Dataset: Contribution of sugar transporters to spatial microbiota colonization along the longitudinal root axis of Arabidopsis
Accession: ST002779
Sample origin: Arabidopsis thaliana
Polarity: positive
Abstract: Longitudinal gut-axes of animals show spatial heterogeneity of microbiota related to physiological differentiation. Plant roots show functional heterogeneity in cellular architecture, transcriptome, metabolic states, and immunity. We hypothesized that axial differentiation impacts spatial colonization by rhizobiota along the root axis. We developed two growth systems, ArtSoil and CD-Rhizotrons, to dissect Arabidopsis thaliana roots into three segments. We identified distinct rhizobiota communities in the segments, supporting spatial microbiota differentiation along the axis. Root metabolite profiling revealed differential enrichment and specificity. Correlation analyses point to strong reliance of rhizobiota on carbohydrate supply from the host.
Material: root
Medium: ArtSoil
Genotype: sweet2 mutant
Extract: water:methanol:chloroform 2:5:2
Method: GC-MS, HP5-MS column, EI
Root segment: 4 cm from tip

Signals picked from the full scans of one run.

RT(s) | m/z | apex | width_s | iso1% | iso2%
1399 | 315.1 | 2.1e3 | 4 | - | -
1399 | 137.0 | 2.0e3 | 4 | - | -
1399 | 129.1 | 1.9e4 | 2 | - | -
1399 | 472.4 | 7.8e3 | 2 | 38 | 9
1399 | 255.1 | 6.9e3 | 3 | 28 | -
1399 | 105.0 | 5.4e3 | 3 | - | -
1399 | 342.3 | 5.3e3 | 2 | - | -
1399 | 71.1 | 4.6e3 | 3 | - | -
1399 | 213.1 | 3.2e3 | 2 | - | -
1399 | 85.1 | 3.1e3 | 3 | - | -
1399 | 203.1 | 3.0e3 | 2 | - | -
1399 | 111.1 | 2.9e3 | 4 | - | -
1399 | 173.1 | 2.8e3 | 2 | - | -
1399 | 215.1 | 2.8e3 | 2 | - | -
1399 | 175.1 | 2.6e3 | 2 | - | -
1399 | 106.0 | 2.0e3 | 3 | - | -
1400 | 343.3 | 1.8e4 | 2 | 29 | 8
1400 | 382.4 | 1.6e4 | 2 | 33 | 9
1400 | 367.3 | 7.9e3 | 2 | 31 | 16
1400 | 119.0 | 7.4e3 | 3 | - | -
1400 | 145.1 | 6.5e3 | 2 | - | -
1400 | 159.1 | 6.3e3 | 3 | - | -
1400 | 107.1 | 5.8e3 | 2 | - | -
1400 | 163.0 | 5.3e3 | 3 | - | -
1400 | 161.1 | 4.5e3 | 3 | - | -
1400 | 130.0 | 4.2e3 | 3 | - | -
1400 | 160.1 | 4.1e3 | 3 | - | -
1400 | 158.0 | 2.1e3 | 4 | - | -
1400 | 229.1 | 2.0e3 | 2 | - | -
1400 | 261.2 | 3.5e3 | 2 | 28 | -
1400 | 243.1 | 2.8e3 | 2 | 28 | -
1400 | 233.1 | 2.6e3 | 3 | - | -
1400 | 157.0 | 2.5e3 | 3 | - | -
1400 | 457.4 | 2.3e3 | 2 | - | -
1400 | 169.0 | 2.2e3 | 3 | - | -
1400 | 258.1 | 5.6e3 | 2 | - | -
1400 | 361.1 | 3.8e3 | 3 | - | -
1400 | 259.1 | 2.9e3 | 3 | - | -
1400 | 257.1 | 7.3e3 | 2 | - | -
1400 | 156.0 | 2.6e3 | 14 | - | -
